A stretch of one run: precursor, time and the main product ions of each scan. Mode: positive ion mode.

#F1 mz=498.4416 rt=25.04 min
69.069 (7), 91.052 (5), 93.071 (25), 95.082 (19), 97.066 (11), 107.085 (56), 109.102 (7), 135.116 (100), 136.121 (13), 153.125 (25)

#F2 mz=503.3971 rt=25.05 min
93.064 (4), 175.111 (4), 351.281 (33), 352.284 (5), 503.403 (100)

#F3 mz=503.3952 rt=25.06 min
135.115 (9), 175.115 (13), 351.286 (100), 352.292 (10)

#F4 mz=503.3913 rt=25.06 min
175.105 (30), 351.283 (100), 352.297 (23), 402.378 (22)

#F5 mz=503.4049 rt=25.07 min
351.286 (25), 352.286 (5), 503.405 (100)

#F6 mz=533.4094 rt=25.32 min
533.414 (100)

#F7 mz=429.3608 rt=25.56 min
71.087 (13), 163.112 (11), 165.091 (100), 166.095 (10), 179.109 (9), 191.106 (17), 193.121 (8), 205.128 (18), 219.134 (12), 429.367 (24)

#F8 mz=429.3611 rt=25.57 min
71.086 (10), 85.095 (7), 149.096 (6), 163.110 (13), 165.090 (100), 166.091 (10), 177.086 (15), 191.104 (12), 205.121 (16), 219.139 (8)

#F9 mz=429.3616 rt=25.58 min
71.085 (11), 85.098 (9), 95.086 (7), 163.111 (14), 165.090 (100), 166.093 (13), 177.094 (8), 191.107 (8), 205.127 (15), 219.136 (6)

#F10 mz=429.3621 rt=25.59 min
71.083 (10), 85.100 (8), 149.095 (8), 163.111 (16), 165.089 (100), 166.094 (8), 177.090 (6), 191.105 (12), 205.121 (8), 219.135 (6)

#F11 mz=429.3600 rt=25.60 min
71.084 (10), 85.099 (7), 149.096 (10), 163.111 (14), 165.089 (100), 166.094 (11), 177.090 (12), 191.104 (13), 205.120 (10), 233.151 (5)

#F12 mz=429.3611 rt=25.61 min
95.082 (7), 163.114 (8), 165.088 (100), 166.095 (12), 177.087 (13), 191.106 (12), 205.124 (11), 219.135 (12), 233.155 (7), 303.227 (6)

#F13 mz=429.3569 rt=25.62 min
85.100 (5), 149.095 (8), 163.109 (11), 165.090 (100), 166.098 (12), 175.110 (6), 177.091 (11), 191.108 (11), 205.120 (9), 233.150 (6)

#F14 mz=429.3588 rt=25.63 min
95.086 (8), 149.091 (9), 163.114 (8), 163.147 (7), 165.088 (100), 166.095 (12), 177.089 (9), 191.104 (18), 205.120 (19), 219.137 (10)

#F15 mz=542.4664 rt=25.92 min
81.072 (9), 85.063 (9), 109.099 (15), 133.101 (25), 151.110 (66), 169.121 (47), 187.131 (100), 188.138 (16), 321.311 (33), 507.437 (8)

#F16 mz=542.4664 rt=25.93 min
85.067 (12), 109.098 (17), 133.098 (31), 151.110 (48), 169.121 (45), 170.122 (11), 187.132 (100), 188.128 (19), 321.311 (36), 507.428 (14)

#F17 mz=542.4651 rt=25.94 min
109.102 (8), 133.102 (25), 151.111 (37), 152.112 (8), 169.123 (45), 187.130 (100), 188.135 (7), 303.292 (8), 321.311 (23), 322.310 (8)

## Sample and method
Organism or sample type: Eremophila glabra
MS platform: micrOTOF-Q II
Material: leaf extract
Phylogenetic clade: h14
Setting: eremean
Dataset: Plant tribe Myoporeae: 291 species and subspecies
